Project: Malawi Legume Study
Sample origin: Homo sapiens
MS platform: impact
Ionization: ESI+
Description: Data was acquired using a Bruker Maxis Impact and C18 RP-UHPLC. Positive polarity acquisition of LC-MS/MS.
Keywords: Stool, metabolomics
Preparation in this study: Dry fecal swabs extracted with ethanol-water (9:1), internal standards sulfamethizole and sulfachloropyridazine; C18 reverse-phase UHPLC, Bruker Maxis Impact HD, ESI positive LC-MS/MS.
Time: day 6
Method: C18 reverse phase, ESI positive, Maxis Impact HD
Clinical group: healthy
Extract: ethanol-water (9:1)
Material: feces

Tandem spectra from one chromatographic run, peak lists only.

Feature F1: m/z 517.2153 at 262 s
[80.056, 15], [87.042, 12],
[89.059, 46], [102.067, 25],
[124.080, 22], [133.084, 16],
[134.083, 9], [142.938, 100],
[144.076, 9], [155.097, 19],
[177.113, 22], [228.807, 14],
[236.102, 9], [246.921, 9],
[247.156, 9], [249.129, 9],
[402.722, 12], [517.217, 43]

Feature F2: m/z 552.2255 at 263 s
[80.053, 6], [89.059, 27],
[102.067, 11], [124.081, 14],
[133.086, 21], [166.093, 5],
[177.112, 22], [395.221, 17],
[413.235, 27], [414.233, 9],
[431.248, 19], [449.257, 5],
[493.185, 12], [511.199, 25],
[512.201, 8], [529.211, 100],
[530.213, 24], [531.212, 10]

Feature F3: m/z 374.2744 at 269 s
[119.085, 4], [145.100, 7],
[159.116, 7], [185.133, 5],
[199.147, 5], [213.162, 7],
[227.178, 5], [239.179, 13],
[245.154, 9], [247.167, 5],
[254.202, 5], [337.251, 4],
[355.261, 100], [356.265, 26],
[374.273, 12]

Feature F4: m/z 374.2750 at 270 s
[145.101, 6], [159.116, 6],
[199.148, 5], [213.163, 6],
[227.179, 4], [239.178, 10],
[245.152, 8], [254.202, 6],
[273.183, 4], [337.250, 6],
[355.261, 100], [356.264, 29],
[374.275, 10]

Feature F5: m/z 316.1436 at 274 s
[105.033, 18], [149.059, 100],
[150.062, 15], [180.103, 57],
[181.105, 7], [204.028, 5],
[214.074, 5], [222.042, 9],
[240.050, 10], [258.065, 7],
[303.170, 16], [316.147, 4]

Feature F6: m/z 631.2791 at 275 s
[146.093, 11], [167.092, 9],
[206.050, 7], [210.118, 7],
[221.138, 7], [222.044, 8],
[254.067, 9], [269.143, 11],
[299.132, 9], [303.162, 11],
[345.144, 11], [347.123, 35],
[365.135, 35], [367.137, 9],
[506.188, 16], [508.210, 9],
[624.833, 8], [631.282, 100]

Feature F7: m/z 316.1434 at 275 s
[105.032, 9], [124.022, 4],
[124.076, 10], [134.098, 8],
[149.007, 4], [149.059, 100],
[150.062, 13], [180.100, 35],
[228.049, 5], [240.053, 9],
[242.071, 5], [258.067, 5],
[303.172, 11]

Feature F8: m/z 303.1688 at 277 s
[81.070, 7], [95.085, 9],
[116.988, 10], [121.088, 6],
[124.057, 9], [124.077, 30],
[138.089, 20], [147.115, 11],
[153.071, 6], [161.133, 6],
[169.084, 6], [180.100, 100],
[195.081, 9], [202.987, 7],
[205.200, 13], [220.987, 7],
[301.142, 9], [303.170, 28]

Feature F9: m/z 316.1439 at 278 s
[105.032, 7], [120.079, 7],
[124.076, 11], [149.058, 100],
[150.063, 9], [178.053, 9],
[180.100, 79], [181.105, 8],
[196.065, 5], [204.030, 5],
[214.074, 6], [222.045, 15],
[240.052, 28], [258.063, 5],
[303.170, 33], [316.145, 5]

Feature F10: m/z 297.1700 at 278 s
[110.059, 15], [120.080, 7],
[125.082, 48], [126.091, 42],
[131.072, 36], [136.074, 10],
[140.080, 8], [154.076, 68],
[164.072, 12], [166.086, 100],
[172.088, 9], [179.093, 16],
[180.102, 69], [181.100, 7],
[211.123, 8], [235.131, 30],
[271.143, 17], [291.170, 9]

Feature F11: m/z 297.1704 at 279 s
[124.076, 10], [125.083, 32],
[126.090, 55], [127.090, 12],
[131.073, 26], [138.093, 15],
[140.080, 9], [143.065, 9],
[154.073, 55], [162.091, 11],
[164.072, 19], [166.086, 100],
[167.087, 13], [180.101, 97],
[211.122, 15], [235.129, 49],
[285.169, 9], [291.168, 9]

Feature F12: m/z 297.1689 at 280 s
[110.058, 7], [125.082, 13],
[126.091, 48], [131.074, 14],
[136.075, 6], [148.074, 7],
[154.075, 30], [163.081, 9],
[166.087, 100], [167.088, 7],
[170.073, 7], [172.083, 9],
[179.092, 7], [180.101, 81],
[181.108, 6], [235.129, 28],
[253.133, 7], [291.177, 10]

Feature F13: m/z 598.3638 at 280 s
[180.101, 100], [181.105, 17],
[303.169, 34], [304.172, 14],
[305.183, 25], [306.184, 4],
[470.263, 5], [595.345, 6]

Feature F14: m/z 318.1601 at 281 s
[121.083, 5], [124.076, 5],
[149.057, 9], [150.064, 28],
[180.061, 6], [180.102, 100],
[181.110, 11], [196.061, 7],
[205.046, 5], [222.046, 5],
[224.056, 7], [240.053, 6],
[242.062, 11], [243.096, 5],
[257.278, 5], [258.067, 14],
[303.169, 17], [318.158, 7]

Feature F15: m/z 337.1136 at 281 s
[124.077, 7], [126.094, 5],
[134.095, 5], [135.062, 4],
[180.101, 100], [204.039, 5],
[207.115, 5], [222.046, 9],
[224.059, 11], [240.053, 14],
[254.070, 5], [303.170, 22],
[304.172, 14], [305.151, 5],
[316.142, 41], [317.155, 8],
[329.116, 6], [331.136, 7]

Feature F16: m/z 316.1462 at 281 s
[105.036, 4], [109.102, 5],
[111.021, 4], [120.079, 10],
[124.074, 11], [134.098, 6],
[138.092, 6], [149.060, 100],
[150.065, 20], [180.102, 41],
[181.107, 7], [210.047, 4],
[222.043, 8], [240.054, 13],
[242.072, 4], [258.065, 11],
[281.250, 4], [303.173, 10]

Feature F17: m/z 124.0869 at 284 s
[122.025, 4], [124.087, 100]

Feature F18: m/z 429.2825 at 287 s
[107.086, 6], [111.044, 7],
[115.958, 6], [131.000, 7],
[141.004, 8], [147.124, 7],
[165.111, 6], [171.081, 10],
[171.119, 7], [191.151, 6],
[201.159, 6], [227.180, 8],
[267.206, 8], [276.723, 8],
[372.685, 8], [413.303, 22],
[414.308, 9], [429.282, 100]

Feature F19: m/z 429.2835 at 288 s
[108.044, 9], [174.144, 9],
[185.136, 9], [197.083, 8],
[200.136, 8], [201.158, 9],
[212.047, 8], [213.163, 15],
[227.923, 9], [239.188, 8],
[251.096, 9], [255.210, 10],
[315.037, 10], [411.298, 11],
[413.307, 100], [414.308, 19],
[415.281, 12], [429.278, 66]

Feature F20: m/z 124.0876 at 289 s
[80.055, 8], [124.087, 100]

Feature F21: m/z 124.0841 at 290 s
[84.043, 4], [124.087, 100]

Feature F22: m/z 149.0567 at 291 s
[80.949, 13], [84.015, 20],
[90.904, 11], [105.035, 100],
[117.037, 20], [132.001, 11]

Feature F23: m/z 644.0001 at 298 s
[80.054, 55], [111.083, 65],
[133.083, 100], [155.109, 84],
[177.109, 57], [180.099, 75],
[243.152, 61], [288.994, 67],
[303.165, 98], [318.070, 61],
[343.124, 69], [353.690, 88],
[367.086, 86], [423.037, 55],
[585.258, 59], [600.944, 59],
[622.008, 84], [641.331, 57]

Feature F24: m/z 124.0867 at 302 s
[123.093, 5], [124.039, 12],
[124.086, 100]

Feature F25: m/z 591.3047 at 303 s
[124.076, 9], [164.071, 14],
[180.101, 56], [181.106, 9],
[211.126, 8], [235.790, 9],
[283.144, 8], [285.159, 11],
[299.145, 12], [303.172, 80],
[304.178, 22], [309.043, 10],
[343.165, 100], [344.166, 45],
[464.220, 8], [465.223, 9],
[533.465, 8], [589.292, 12]

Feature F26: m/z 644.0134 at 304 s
[103.043, 13], [133.086, 16],
[163.146, 9], [207.783, 11],
[214.107, 13], [234.148, 12],
[239.163, 12], [271.138, 9],
[300.131, 9], [309.057, 10],
[309.182, 10], [314.067, 9],
[337.101, 18], [430.156, 9],
[503.307, 15], [551.317, 9],
[620.577, 12], [644.010, 100]

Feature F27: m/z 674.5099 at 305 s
[176.131, 17], [212.131, 15],
[260.880, 16], [265.116, 18],
[299.146, 18], [326.792, 21],
[355.027, 19], [415.202, 18],
[497.018, 22], [505.329, 16],
[538.529, 26], [561.294, 22],
[564.378, 15], [596.740, 16],
[646.613, 16], [657.473, 18],
[672.448, 15], [674.514, 100]

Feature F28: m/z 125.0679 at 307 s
[80.049, 37], [84.045, 53],
[84.960, 100], [102.970, 42],
[120.012, 35]

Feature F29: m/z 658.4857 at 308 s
[79.057, 11], [117.092, 100],
[159.139, 15], [175.135, 96],
[188.116, 11], [225.110, 11],
[233.175, 22], [252.128, 11],
[291.216, 18], [357.269, 18],
[367.273, 14], [401.187, 11],
[432.249, 13], [445.309, 11],
[454.289, 11], [535.182, 12],
[553.783, 11], [635.377, 11]

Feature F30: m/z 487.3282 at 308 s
[147.066, 6], [162.116, 13],
[181.074, 6], [206.980, 6],
[271.106, 5], [290.937, 6],
[322.133, 7], [358.276, 7],
[391.174, 5], [409.190, 12],
[411.193, 6], [422.239, 6],
[429.217, 7], [445.285, 13],
[447.218, 8], [449.275, 7],
[465.235, 8], [487.325, 100]

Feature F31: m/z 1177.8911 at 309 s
[357.281, 100], [358.285, 27],
[375.292, 10], [785.596, 32],
[786.601, 15], [787.606, 4]

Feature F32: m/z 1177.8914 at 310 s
[339.270, 4], [357.281, 100],
[358.285, 27], [375.291, 10],
[785.596, 37], [786.601, 19],
[787.603, 6]

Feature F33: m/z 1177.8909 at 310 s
[357.280, 100], [358.284, 30],
[375.292, 15], [785.596, 36],
[786.603, 21], [787.600, 6]

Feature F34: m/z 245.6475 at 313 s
[81.069, 18], [86.988, 25],
[93.069, 20], [123.100, 15],
[124.088, 27], [147.119, 23],
[177.088, 25], [178.096, 23],
[184.093, 28], [197.949, 20],
[199.093, 19], [225.137, 100],
[231.137, 17], [234.140, 100],
[235.141, 23], [236.127, 20],
[243.150, 35], [244.117, 18]

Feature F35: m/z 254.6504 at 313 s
[81.070, 21], [93.058, 11],
[95.085, 27], [105.070, 18],
[123.117, 20], [157.071, 20],
[164.077, 22], [166.083, 16],
[170.076, 12], [184.095, 15],
[193.042, 17], [197.100, 31],
[198.107, 12], [207.122, 21],
[216.127, 15], [225.134, 100],
[234.139, 34], [243.134, 22]

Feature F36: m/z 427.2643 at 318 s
[137.132, 10], [149.098, 9],
[183.956, 10], [285.243, 100],
[285.280, 10], [286.244, 13],
[292.950, 7], [313.005, 7],
[324.303, 7], [365.209, 11],
[366.229, 7], [389.863, 7],
[395.007, 8], [408.021, 9],
[408.255, 25], [425.184, 8],
[425.330, 7], [427.261, 9]

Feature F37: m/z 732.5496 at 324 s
[131.003, 14], [175.133, 21],
[187.115, 14], [233.169, 15],
[309.934, 17], [323.808, 15],
[327.227, 16], [348.916, 16],
[363.951, 16], [426.180, 14],
[449.063, 18], [451.682, 17],
[467.441, 14], [473.399, 17],
[519.941, 14], [614.052, 21],
[619.917, 18], [732.556, 100]

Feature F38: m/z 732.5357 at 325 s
[117.085, 48], [184.074, 79],
[185.084, 50], [185.119, 59],
[360.407, 48], [385.997, 66],
[392.008, 55], [504.151, 55],
[512.350, 52], [561.492, 52],
[568.475, 48], [580.043, 55],
[581.105, 57], [599.568, 50],
[609.984, 50], [714.092, 52],
[716.530, 53], [732.543, 100]

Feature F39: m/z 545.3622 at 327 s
[80.951, 6], [129.071, 7],
[134.967, 8], [149.013, 9],
[161.964, 7], [235.168, 7],
[248.897, 8], [282.082, 7],
[290.946, 7], [342.350, 8],
[346.015, 9], [361.062, 7],
[426.304, 6], [430.464, 14],
[484.212, 7], [513.565, 13],
[520.216, 7], [545.366, 100]

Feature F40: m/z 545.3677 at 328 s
[117.072, 6], [122.060, 9],
[133.085, 10], [159.003, 7],
[162.110, 17], [215.014, 7],
[242.071, 6], [275.094, 8],
[355.968, 7], [400.075, 6],
[469.103, 8], [483.521, 8],
[484.230, 11], [485.235, 8],
[508.006, 7], [531.505, 6],
[542.792, 11], [545.364, 100]

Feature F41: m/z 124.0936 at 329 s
[90.949, 100], [107.058, 100]

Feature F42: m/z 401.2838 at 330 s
[87.022, 4], [112.012, 4],
[115.073, 5], [122.027, 4],
[174.012, 5], [182.973, 6],
[197.773, 6], [212.911, 4],
[215.058, 5], [216.131, 4],
[229.918, 5], [285.957, 5],
[319.143, 4], [339.211, 4],
[399.242, 6], [399.307, 10],
[399.429, 5], [401.287, 100]

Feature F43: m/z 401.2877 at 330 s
[99.991, 5], [103.054, 7],
[106.054, 6], [113.135, 6],
[115.017, 6], [150.119, 6],
[151.072, 6], [187.023, 7],
[244.900, 7], [341.271, 10],
[342.971, 6], [368.217, 6],
[371.072, 7], [383.173, 7],
[395.004, 6], [399.188, 8],
[399.312, 32], [401.289, 100]

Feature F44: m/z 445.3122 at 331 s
[160.970, 5], [165.087, 5],
[216.105, 5], [225.074, 5],
[261.105, 5], [263.971, 5],
[268.088, 7], [268.222, 9],
[286.167, 7], [301.274, 9],
[356.141, 5], [362.177, 5],
[381.229, 5], [381.337, 5],
[425.354, 5], [443.197, 10],
[443.333, 13], [445.314, 100]

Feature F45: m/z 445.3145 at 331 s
[95.085, 8], [109.086, 11],
[119.083, 10], [122.029, 11],
[151.074, 8], [165.096, 13],
[181.120, 8], [302.303, 9],
[331.962, 11], [362.004, 9],
[364.381, 10], [364.430, 16],
[388.741, 11], [436.706, 14],
[442.954, 11], [443.255, 9],
[443.294, 16], [445.310, 100]

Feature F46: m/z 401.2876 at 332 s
[175.102, 8], [215.050, 7],
[236.946, 7], [267.278, 9],
[319.293, 9], [330.853, 7],
[332.157, 8], [341.305, 7],
[346.998, 7], [348.042, 7],
[368.004, 6], [369.151, 8],
[378.997, 9], [380.687, 6],
[393.376, 7], [399.201, 13],
[399.316, 20], [401.289, 100]

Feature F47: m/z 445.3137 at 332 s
[93.071, 7], [154.946, 7],
[163.083, 10], [176.038, 7],
[190.073, 7], [200.033, 8],
[215.131, 11], [221.986, 7],
[227.087, 8], [282.009, 8],
[301.268, 7], [338.102, 8],
[364.158, 8], [417.698, 11],
[425.283, 10], [443.234, 8],
[443.340, 24], [445.317, 100]

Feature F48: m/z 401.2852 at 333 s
[119.053, 8], [153.054, 7],
[158.998, 9], [161.003, 12],
[162.114, 7], [185.132, 8],
[227.129, 11], [238.127, 10],
[267.047, 9], [280.981, 8],
[285.065, 11], [307.992, 7],
[311.944, 7], [342.269, 9],
[386.336, 8], [399.192, 9],
[399.313, 42], [401.288, 100]

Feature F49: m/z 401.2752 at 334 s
[81.920, 63], [99.993, 65],
[176.030, 74], [204.008, 65],
[256.938, 63], [282.227, 54],
[305.162, 57], [326.305, 63],
[346.987, 65], [369.001, 78],
[370.140, 57], [373.146, 63],
[376.426, 65], [377.992, 57],
[378.014, 63], [382.175, 54],
[399.216, 70], [399.318, 100]

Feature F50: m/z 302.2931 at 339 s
[83.084, 5], [252.264, 9],
[254.284, 10], [264.273, 8],
[265.276, 5], [266.290, 7],
[268.708, 4], [282.245, 4],
[282.278, 100], [283.284, 38],
[284.295, 72], [285.303, 12],
[300.292, 22]

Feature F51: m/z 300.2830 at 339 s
[83.086, 9], [121.103, 4],
[252.270, 11], [254.283, 10],
[264.272, 8], [266.287, 5],
[282.279, 100], [283.283, 23],
[284.295, 36]

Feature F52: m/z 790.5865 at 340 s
[158.119, 17], [161.125, 32],
[168.036, 28], [175.129, 18],
[184.072, 15], [184.989, 16],
[216.965, 22], [244.151, 26],
[340.917, 15], [370.408, 17],
[572.243, 16], [615.486, 20],
[636.253, 16], [668.218, 18],
[751.370, 20], [759.349, 18],
[787.436, 29], [790.593, 100]

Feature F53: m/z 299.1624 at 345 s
[81.070, 16], [85.028, 14],
[102.054, 18], [165.174, 17],
[182.131, 19], [187.101, 14],
[219.035, 16], [237.061, 23],
[249.049, 16], [254.285, 37],
[264.270, 21], [266.287, 23],
[270.124, 16], [270.282, 20],
[282.278, 100], [283.269, 21],
[284.292, 37], [299.162, 93]

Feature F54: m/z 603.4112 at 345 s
[133.084, 10], [136.921, 8],
[173.025, 6], [177.117, 6],
[188.087, 13], [268.274, 7],
[291.181, 9], [337.101, 8],
[341.273, 11], [341.310, 25],
[421.253, 12], [455.207, 7],
[518.278, 7], [539.268, 8],
[583.319, 7], [598.337, 9],
[601.329, 8], [603.408, 100]

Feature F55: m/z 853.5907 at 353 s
[120.069, 4], [129.101, 3],
[140.062, 4], [223.044, 3],
[242.090, 3], [253.011, 4],
[284.119, 4], [296.118, 3],
[337.084, 4], [446.240, 4],
[494.178, 4], [556.179, 3],
[618.275, 4], [641.693, 5],
[666.500, 4], [770.032, 4],
[849.526, 4], [853.586, 100]

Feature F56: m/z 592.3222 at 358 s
[124.076, 6], [180.102, 35],
[287.135, 4], [299.139, 23],
[300.149, 5], [301.154, 100],
[302.159, 24], [303.170, 50],
[304.172, 11], [343.165, 18],
[344.176, 7], [466.238, 10],
[592.321, 8]

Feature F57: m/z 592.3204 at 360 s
[124.077, 4], [180.102, 27],
[181.106, 6], [273.157, 14],
[299.136, 24], [301.155, 100],
[302.160, 10], [303.169, 35],
[304.169, 8], [343.167, 13],
[466.244, 7], [468.241, 4],
[592.317, 8]

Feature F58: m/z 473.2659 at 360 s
[91.042, 7], [127.112, 6],
[151.148, 12], [195.004, 14],
[210.972, 6], [313.273, 36],
[314.306, 8], [353.259, 9],
[411.241, 7], [415.228, 30],
[416.223, 9], [429.234, 9],
[433.234, 100], [434.233, 13],
[458.301, 8], [470.320, 12],
[471.322, 7], [473.260, 17]

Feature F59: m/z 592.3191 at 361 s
[180.101, 37], [181.107, 5],
[273.162, 8], [299.138, 18],
[301.155, 100], [302.159, 14],
[303.171, 39], [304.177, 5],
[343.167, 17], [466.235, 13],
[592.322, 9]

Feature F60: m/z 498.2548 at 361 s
[86.090, 15], [118.026, 13],
[119.085, 9], [158.955, 11],
[167.974, 14], [184.074, 100],
[233.176, 10], [305.150, 11],
[313.268, 13], [321.024, 10],
[337.125, 9], [352.970, 14],
[393.242, 11], [437.202, 16],
[438.213, 11], [496.256, 11],
[496.343, 37], [498.255, 86]

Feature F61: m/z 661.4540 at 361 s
[177.107, 12], [190.950, 8],
[235.106, 9], [263.082, 7],
[277.181, 8], [299.132, 7],
[337.121, 14], [357.687, 11],
[436.278, 11], [499.217, 8],
[503.202, 10], [511.704, 8],
[521.174, 9], [523.490, 13],
[558.043, 8], [581.320, 9],
[599.995, 10], [661.446, 100]

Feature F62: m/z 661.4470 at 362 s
[129.055, 8], [144.078, 10],
[226.147, 11], [231.980, 9],
[297.122, 9], [316.326, 11],
[317.228, 11], [321.188, 9],
[379.727, 14], [423.244, 9],
[451.300, 11], [478.310, 9],
[498.255, 19], [498.879, 8],
[524.509, 9], [619.397, 9],
[642.139, 8], [661.449, 100]

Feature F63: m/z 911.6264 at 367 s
[86.097, 5], [95.083, 3],
[117.094, 3], [313.273, 4],
[438.172, 3], [447.266, 5],
[454.261, 4], [454.299, 5],
[469.329, 4], [500.254, 4],
[515.937, 4], [533.256, 3],
[604.371, 4], [629.186, 4],
[873.132, 3], [882.354, 4],
[907.646, 5], [911.627, 100]

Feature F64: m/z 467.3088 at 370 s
[105.071, 9], [143.083, 9],
[151.112, 10], [157.108, 14],
[215.990, 10], [296.274, 9],
[296.303, 14], [327.290, 100],
[328.290, 11], [387.298, 11],
[423.283, 11], [437.809, 11],
[438.287, 10], [444.524, 10],
[450.287, 11], [464.316, 10],
[465.297, 13], [467.306, 62]

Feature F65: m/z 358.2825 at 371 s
[107.084, 37], [109.099, 29],
[119.087, 63], [121.105, 24],
[135.119, 33], [163.075, 30],
[172.950, 31], [215.182, 42],
[216.970, 29], [221.164, 31],
[243.210, 34], [245.226, 26],
[263.982, 25], [285.003, 37],
[308.667, 44], [337.163, 27],
[356.259, 25], [358.280, 100]

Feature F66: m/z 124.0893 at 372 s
[84.055, 4], [107.066, 2],
[124.087, 100]

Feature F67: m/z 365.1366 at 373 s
[95.086, 4], [122.024, 3],
[123.039, 3], [169.125, 3],
[187.149, 4], [195.065, 5],
[219.923, 3], [228.892, 4],
[251.081, 4], [261.956, 3],
[294.143, 3], [299.133, 3],
[306.133, 3], [346.320, 4],
[363.166, 4], [363.245, 11],
[363.333, 5], [365.136, 100]

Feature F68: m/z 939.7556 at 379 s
[321.211, 9], [339.222, 41],
[340.224, 7], [345.238, 28],
[357.232, 44], [358.234, 8],
[375.244, 20], [376.245, 5],
[639.488, 100], [640.492, 42],
[641.495, 8]

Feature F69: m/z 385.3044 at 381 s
[123.080, 33], [135.115, 44],
[137.132, 33], [159.119, 29],
[175.152, 31], [283.189, 29],
[299.931, 33], [303.172, 42],
[335.122, 37], [340.231, 30],
[344.122, 33], [345.225, 52],
[355.117, 30], [357.233, 100],
[367.343, 44], [375.244, 31],
[377.699, 42], [383.063, 30]

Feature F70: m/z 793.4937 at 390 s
[87.048, 10], [151.113, 6],
[170.077, 6], [184.075, 6],
[204.088, 6], [230.021, 6],
[266.296, 6], [299.142, 7],
[310.316, 7], [337.110, 16],
[491.080, 6], [498.272, 11],
[537.518, 7], [705.383, 6],
[747.484, 16], [789.483, 8],
[789.533, 15], [793.494, 100]

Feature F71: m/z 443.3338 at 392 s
[85.029, 3], [111.083, 4],
[131.087, 5], [143.080, 4],
[153.090, 4], [157.107, 3],
[159.074, 3], [163.146, 4],
[165.094, 6], [203.180, 5],
[296.069, 3], [305.257, 3],
[317.198, 4], [373.227, 4],
[380.686, 3], [398.269, 3],
[441.340, 5], [443.338, 100]

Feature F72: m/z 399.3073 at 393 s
[107.088, 3], [120.083, 3],
[126.135, 3], [160.993, 2],
[254.763, 3], [294.059, 3],
[299.163, 3], [299.192, 6],
[319.227, 2], [331.167, 4],
[337.212, 2], [340.245, 3],
[343.185, 2], [366.995, 3],
[380.244, 3], [387.963, 3],
[389.003, 2], [399.310, 100]

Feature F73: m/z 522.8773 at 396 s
[107.071, 22], [117.093, 100],
[149.136, 22], [155.014, 28],
[175.133, 31], [186.123, 38],
[215.149, 22], [216.157, 24],
[229.160, 25], [239.017, 29],
[244.155, 23], [285.090, 22],
[291.163, 22], [343.225, 22],
[373.238, 29], [380.854, 24],
[458.741, 29], [469.693, 22]

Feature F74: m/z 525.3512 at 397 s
[89.059, 8], [105.114, 7],
[117.087, 8], [133.087, 6],
[142.029, 6], [168.038, 7],
[169.035, 7], [186.014, 9],
[186.124, 16], [258.160, 6],
[314.157, 7], [341.303, 17],
[354.301, 6], [496.706, 6],
[508.304, 6], [510.413, 7],
[514.863, 6], [525.352, 100]
